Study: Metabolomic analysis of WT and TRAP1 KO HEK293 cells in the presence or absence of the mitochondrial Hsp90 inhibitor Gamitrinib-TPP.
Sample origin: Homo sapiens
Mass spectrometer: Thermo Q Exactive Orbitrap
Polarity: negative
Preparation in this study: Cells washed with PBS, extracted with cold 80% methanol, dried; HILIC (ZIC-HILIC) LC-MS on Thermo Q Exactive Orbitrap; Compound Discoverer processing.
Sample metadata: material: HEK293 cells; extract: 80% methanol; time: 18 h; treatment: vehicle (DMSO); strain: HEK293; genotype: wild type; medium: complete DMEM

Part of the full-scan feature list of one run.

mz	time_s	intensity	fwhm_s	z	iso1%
300.107	445	5.0e5	14	1	13
156.991	448	5.7e5	13	-	-
130.051	453	1.6e6	9	1	5
166.018	456	1.2e6	18	1	5
97.041	458	6.2e5	56	-	-
212.091	460	1.6e6	20	-	-
127.001	469	6.9e5	45	-	-
141.017	472	1.1e7	100	-	-
89.024	472	2.4e6	18	-	-
156.991	478	5.6e5	39	-	-
89.024	480	1.4e7	5	-	-
203.083	481	2.8e6	17	1	12
160.062	482	1.1e6	13	1	7
101.024	482	6.8e5	30	-	-
114.020	483	5.9e5	14	-	-
141.017	485	9.1e6	10	-	-
148.044	485	7.0e6	14	1	6
230.047	485	9.1e5	18	1	8
243.062	485	8.9e5	17	1	11
89.027	488	6.9e5	14	-	-
288.986	488	5.8e5	15	-	-
90.028	490	3.2e6	6	1	1
89.024	491	9.2e7	10	1	0
187.042	491	6.8e6	14	1	7
171.028	491	2.0e6	19	1	6
186.046	491	1.8e6	14	1	9
201.038	491	1.1e6	13	1	8
146.966	494	6.8e5	6	-	-
89.027	495	6.0e5	9	1	9
141.017	496	9.9e6	5	-	-
89.024	498	8.7e7	9	1	3
97.041	500	5.5e5	12	-	-
146.966	503	1.3e6	12	-	-
141.017	507	1.1e7	37	-	-
156.991	507	5.7e5	31	-	-
198.075	511	6.2e5	14	1	8
117.075	513	8.8e5	8	-	-
151.026	514	1.1e6	20	-	-
116.072	516	1.7e7	15	1	5
151.061	517	7.6e5	19	-	-
114.020	517	6.2e5	30	1	6
112.986	518	7.3e5	36	-	-
143.108	518	7.1e5	152	-	-
130.087	519	1.0e6	9	-	-
213.013	519	7.0e5	21	1	5
128.030	519	5.2e5	11	-	-
114.056	521	8.1e6	15	1	6
112.999	522	1.4e6	252	-	-
257.078	522	1.2e6	9	1	11
128.035	523	8.6e7	15	1	6
279.060	523	3.1e6	16	1	10
155.010	524	5.6e5	10	1	8
210.038	527	1.8e6	24	1	8
114.020	531	6.2e5	9	-	-
302.001	531	5.1e5	18	-	-
89.025	536	6.7e6	7	-	-
201.026	545	1.5e6	221	-	-
228.049	546	5.5e5	19	1	8
217.003	547	1.3e6	216	1	7
179.056	547	1.2e6	23	1	12
114.020	547	6.2e5	62	-	-
146.046	549	2.2e7	15	1	6
326.109	549	1.1e6	11	1	12
116.035	550	8.8e5	23	-	-
217.030	550	6.2e5	23	-	-
156.991	550	6.0e5	38	-	-
89.024	551	6.0e6	6	-	-
215.033	551	1.9e6	24	-	-
157.037	551	6.5e5	6	-	-
92.975	552	5.2e5	158	-	-
180.067	554	9.6e6	15	-	-
262.070	554	9.7e5	18	1	12
127.001	554	7.8e5	78	-	-
157.037	560	1.2e6	16	1	5
89.025	563	5.2e6	7	-	-
181.072	572	4.3e6	17	1	7
217.048	572	1.1e6	16	1	7
232.979	576	6.2e5	38	-	-
208.935	576	6.1e5	33	-	-
172.958	577	3.0e6	38	-	-
89.024	584	7.9e6	26	-	-
156.991	586	6.4e5	26	-	-
164.039	591	5.9e5	14	1	7
223.020	593	1.1e6	39	-	-
141.017	594	1.2e7	88	-	-
305.023	594	5.6e5	36	-	-
71.014	595	1.3e6	13	-	-
149.046	595	9.0e5	36	1	6
105.019	595	6.1e5	15	-	-
101.024	597	2.6e6	17	-	-
156.991	597	6.7e5	39	-	-
359.120	597	5.9e5	22	1	12
215.033	598	2.0e7	41	1	7
212.024	602	5.3e5	12	1	6
294.069	603	4.8e5	12	1	8
212.065	604	2.0e6	18	1	6
310.115	604	1.6e6	11	1	11
130.051	605	1.7e6	14	1	6
131.035	605	1.1e6	23	-	-
179.056	606	2.1e7	37	1	7
119.035	606	7.1e6	62	-	-
239.077	606	3.8e6	37	1	9
113.025	606	3.5e6	38	1	1
161.046	606	3.1e6	33	-	-
101.024	606	2.9e6	28	-	-
143.035	606	2.5e6	38	-	-
242.052	606	2.5e6	41	1	6
71.014	606	1.5e6	14	-	-
127.015	606	9.1e5	121	-	-
89.024	608	1.0e7	22	-	-
310.126	608	4.4e6	16	1	11
88.040	608	4.3e6	6	-	-
283.030	608	5.8e5	35	-	-
283.114	609	2.3e6	13	1	9
130.062	610	7.7e6	15	1	5
87.009	610	1.7e6	265	-	-
74.025	610	8.9e5	6	-	-
135.030	611	9.1e6	13	1	5
367.105	611	6.3e6	15	1	13
127.015	611	8.8e5	10	-	-
88.040	614	6.4e6	12	-	-
127.051	614	7.6e5	7	1	8
75.009	614	6.4e5	121	-	-
298.114	615	4.2e7	14	1	11
271.103	615	1.8e6	12	1	9
366.109	615	1.7e6	15	-	-
112.986	615	7.6e5	29	-	-
306.100	615	4.8e5	11	1	10
88.040	616	6.2e6	7	1	4
119.054	616	2.8e6	16	1	2
118.051	617	6.3e7	16	1	0
74.025	617	1.5e6	13	-	-
72.009	618	1.1e6	16	-	-
154.062	619	1.7e7	14	1	7
89.025	619	8.4e6	6	-	-
334.126	619	2.1e6	13	1	14
259.091	619	1.1e6	13	1	9
200.054	621	2.1e6	14	1	7
245.043	622	3.8e6	12	1	7
167.021	622	1.6e6	6	-	-
124.007	623	3.0e6	4	-	-
292.016	623	1.0e6	17	-	-
288.076	624	1.3e6	7	1	7
92.025	624	5.7e5	182	-	-
127.015	625	8.9e5	18	-	-
172.958	627	2.1e6	10	-	-
304.071	627	1.1e6	9	1	9
206.010	628	5.4e5	7	-	-
155.002	629	5.1e6	89	-	-
297.973	629	1.1e6	7	-	-
130.957	633	2.6e6	5	-	-
249.022	634	4.6e6	14	1	4
98.967	634	2.1e6	7	-	-
165.040	634	7.9e5	19	-	-
126.012	634	6.5e5	5	-	-
124.002	634	5.3e5	13	-	-
320.092	634	4.8e5	11	1	13
108.013	635	3.0e6	7	1	2
183.963	635	7.9e5	21	-	-
130.889	636	5.9e5	11	-	-
124.004	636	5.4e5	14	-	-
128.892	636	5.2e5	9	1	17
92.928	638	2.1e6	8	-	-
112.999	638	1.6e6	5	-	-
94.925	638	1.4e6	8	-	-
125.007	638	8.8e5	8	-	-
79.957	638	6.3e5	8	-	-
124.007	639	9.6e7	14	1	0
181.966	639	2.3e6	21	-	-
132.946	639	5.1e5	25	-	-
145.056	640	3.5e6	7	-	-
125.011	640	2.7e6	14	-	-
119.035	640	2.0e6	7	-	-
250.093	640	1.5e6	13	1	13
94.991	640	1.0e6	16	-	-
378.099	640	9.7e5	14	-	-
145.017	640	8.5e5	5	-	-
258.921	640	8.1e5	15	-	-
276.932	640	6.7e5	16	-	-
145.052	640	6.3e5	7	-	-
316.080	640	5.7e5	14	-	-
140.976	640	5.5e5	16	-	-
280.104	641	1.6e7	14	1	11
377.086	641	3.2e6	15	1	10
252.942	641	2.1e6	19	-	-
160.061	641	1.8e6	13	-	-
198.954	641	1.8e6	19	-	-
145.053	641	1.2e6	12	-	-
109.041	641	1.0e6	7	-	-
329.923	641	9.5e5	19	-	-
270.077	641	9.1e5	11	1	5
254.939	641	7.8e5	21	-	-
234.931	641	7.0e5	20	-	-
251.945	641	5.3e5	20	-	-
336.899	641	5.2e5	20	1	26
330.919	642	3.6e6	18	1	22
271.004	642	3.3e6	20	1	5
312.909	642	2.9e6	20	1	26
88.004	642	1.4e6	148	-	-
176.056	642	8.3e5	16	-	-
311.912	642	7.4e5	20	-	-
145.062	643	5.1e8	15	1	6
208.935	643	2.0e7	41	-	-
127.051	643	1.5e7	15	1	5
210.932	643	8.6e6	41	-	-
146.059	643	3.8e6	15	1	7
209.934	643	2.3e6	41	1	12
130.957	643	1.9e6	6	-	-
308.099	643	1.7e6	13	1	13
125.036	643	1.1e6	9	-	-
173.082	643	6.9e5	16	-	-
275.054	643	6.4e5	15	-	-
129.039	643	5.7e5	24	-	-
174.947	643	5.4e5	22	-	-
70.946	643	5.1e5	18	-	-
96.988	643	5.1e5	21	-	-
142.973	643	4.9e5	13	-	-
87.009	645	1.5e6	12	-	-
181.039	646	1.7e7	16	1	6
141.017	646	1.3e6	12	-	-
174.964	646	8.2e5	21	1	14
146.065	647	2.9e7	15	1	11
145.070	647	1.5e6	15	-	-
125.036	647	1.2e6	7	1	8
112.986	647	1.1e6	13	-	-
109.041	647	1.1e6	9	1	10
292.059	647	8.3e5	9	-	-
132.954	647	8.0e5	20	-	-
291.131	647	8.0e5	12	1	15
350.017	647	5.5e5	9	-	-
78.919	647	5.2e5	13	-	-
80.917	647	4.8e5	15	-	-
129.056	648	6.1e5	186	-	-
145.067	649	2.3e6	14	-	-
203.021	649	2.2e6	14	1	6
145.107	649	1.2e6	16	-	-
145.071	649	6.2e5	15	-	-
260.979	650	6.6e5	14	-	-
128.055	650	5.7e5	5	-	-
98.025	650	5.3e5	198	-	-
262.976	650	4.7e5	14	-	-
96.970	652	9.0e6	26	1	1
89.024	652	4.4e6	13	-	-
112.999	652	2.0e6	45	-	-
88.004	652	1.6e6	38	-	-
168.043	653	2.3e6	9	1	5
94.925	653	1.9e6	18	-	-
87.009	653	1.4e6	44	-	-
212.928	653	5.2e5	40	-	-
154.062	654	3.2e6	11	-	-
92.928	654	2.6e6	11	-	-
131.046	655	1.6e7	10	1	4
195.051	655	4.2e6	13	1	6
113.036	655	1.2e6	11	-	-
114.020	655	1.0e6	33	1	4
282.065	656	9.1e5	15	1	11
318.042	656	6.7e5	15	1	8
214.049	656	4.9e5	45	-	-
130.957	659	3.4e6	11	-	-
132.954	659	1.4e6	10	-	-
75.009	661	6.4e5	34	-	-
89.024	662	4.6e6	9	-	-
141.017	662	3.8e6	14	-	-
698.088	662	6.7e5	11	1	26
307.115	664	1.3e7	13	1	12
74.025	664	2.7e6	16	1	2
305.045	664	2.6e6	18	1	11
343.091	664	1.9e6	15	1	11
187.073	664	9.2e5	11	1	9
662.108	665	1.0e6	12	1	23
104.035	667	3.8e6	6	-	-
286.912	671	1.4e6	16	-	-
288.909	671	6.3e5	16	-	-
270.066	671	5.1e5	15	1	9
161.994	672	7.3e5	10	1	3
104.035	674	4.7e6	11	1	3
97.041	674	6.5e5	173	1	5
278.001	675	9.5e5	13	-	-
174.088	676	7.4e5	14	1	6
236.078	677	2.8e6	15	1	9
116.035	677	8.3e5	21	1	5
266.088	679	1.0e6	12	1	12
328.115	679	8.3e5	10	1	12
168.043	681	8.4e6	5	-	-
141.017	681	5.2e6	27	1	4
155.002	681	4.5e6	34	-	-
328.059	681	1.3e6	20	-	-
115.040	681	7.7e5	44	1	8
87.020	682	4.8e5	62	-	-
88.004	685	1.4e6	21	-	-
272.089	685	5.9e5	17	1	10
304.061	685	4.8e5	13	-	-
306.077	686	1.0e8	15	1	11
228.064	686	1.3e6	15	1	6
613.166	686	9.2e5	13	1	28
129.056	686	5.8e5	6	-	-
242.080	687	2.9e7	15	1	8
168.043	687	1.4e7	8	1	5
489.143	687	1.5e6	13	1	18
112.999	688	1.6e6	9	-	-
97.041	688	6.9e5	18	-	-
143.108	688	6.3e5	33	-	-
146.046	689	1.1e8	5	-	-
154.028	690	7.6e5	18	-	-
102.056	690	6.7e5	6	-	-
114.020	692	7.3e5	6	-	-
129.056	693	5.6e5	12	-	-
155.002	694	4.4e6	7	1	4
87.009	694	1.3e6	7	-	-
101.024	694	7.3e5	16	-	-
146.001	694	5.1e5	7	-	-
98.025	695	4.8e5	18	-	-
329.112	698	2.6e6	14	1	10
129.039	698	1.0e6	18	1	3
112.986	698	8.0e5	19	-	-
146.046	699	3.4e8	14	1	6
128.035	699	2.0e7	16	1	0
145.062	699	6.7e6	5	1	2
218.035	699	5.0e6	5	1	6
96.970	699	4.6e6	5	-	-
124.007	699	3.1e6	5	-	-
204.005	699	2.3e6	5	-	-
152.002	699	1.6e6	8	1	4
98.967	699	1.6e6	5	-	-
112.999	699	1.6e6	8	-	-
102.056	699	1.5e6	13	1	4
147.043	699	1.3e6	14	1	4
104.035	699	1.0e6	5	-	-
208.935	699	7.3e5	8	-	-
305.045	699	7.2e5	5	-	-
206.001	699	7.1e5	5	-	-
130.957	699	6.3e5	5	-	-
130.087	699	6.2e5	248	-	-
179.056	699	5.7e5	5	-	-
191.020	699	5.2e5	5	-	-
308.099	700	7.8e5	9	1	12
286.060	701	1.2e7	14	1	8
315.081	701	2.9e6	13	1	12
146.041	701	2.2e6	5	-	-
168.028	701	1.1e6	18	1	7
127.015	701	9.6e5	18	-	-
228.049	701	9.1e5	19	1	8
166.018	701	8.1e5	14	-	-
146.093	701	7.1e5	5	-	-
293.099	701	5.3e5	14	1	13
146.001	701	4.8e5	6	-	-
114.020	702	8.0e5	9	-	-
87.009	703	1.4e6	22	-	-
320.011	703	6.0e5	14	-	-
337.063	705	5.2e5	13	-	-
101.024	706	8.7e5	15	-	-
155.002	707	4.7e6	55	-	-
160.062	707	7.2e5	12	1	7
301.065	708	8.5e5	10	1	10
218.067	711	7.9e5	16	1	10
132.025	711	5.5e5	8	-	-
161.046	712	5.7e5	7	-	-
382.550	712	5.5e5	15	2	26
83.025	712	5.2e5	26	-	-
114.020	713	1.1e6	21	-	-
287.050	713	8.3e5	10	-	-
129.056	713	5.5e5	42	-	-
98.025	713	5.1e5	11	-	-
132.030	714	9.0e7	15	1	0
133.034	714	4.1e6	15	1	2
88.004	714	1.4e6	436	-	-
88.040	714	1.1e6	17	1	3
302.099	714	1.0e6	13	1	12
115.004	714	9.9e5	16	1	5
231.062	715	5.3e6	12	1	9
112.986	715	8.3e5	15	-	-
115.040	715	7.5e5	19	-	-
97.041	717	7.3e5	25	-	-
110.985	718	6.4e5	17	-	-
188.056	719	2.3e7	12	1	8
261.073	719	3.7e6	14	1	10
145.051	719	7.0e5	13	-	-
166.994	720	1.2e6	387	-	-
367.105	720	1.0e6	15	1	15
468.129	720	5.1e5	14	1	15
273.038	722	2.1e6	11	1	9
98.025	722	4.9e5	50	-	-
161.046	723	2.4e6	15	1	7
225.062	723	1.7e6	16	1	9
115.040	723	7.2e5	11	-	-
143.108	723	5.9e5	7	-	-
156.991	723	5.1e5	67	-	-
239.077	724	6.0e7	18	1	9
179.056	724	3.8e7	18	1	6
215.033	724	2.5e7	14	1	7
208.935	724	1.7e6	16	-	-
308.099	724	5.9e5	14	1	15
283.030	725	8.7e5	16	1	6
112.986	725	7.9e5	9	-	-
210.932	725	7.2e5	15	-	-
201.026	725	5.1e5	58	-	-
154.062	725	4.8e5	15	-	-
141.017	727	7.8e6	51	-	-
223.020	728	4.9e5	16	1	9
172.958	729	2.8e6	18	-	-
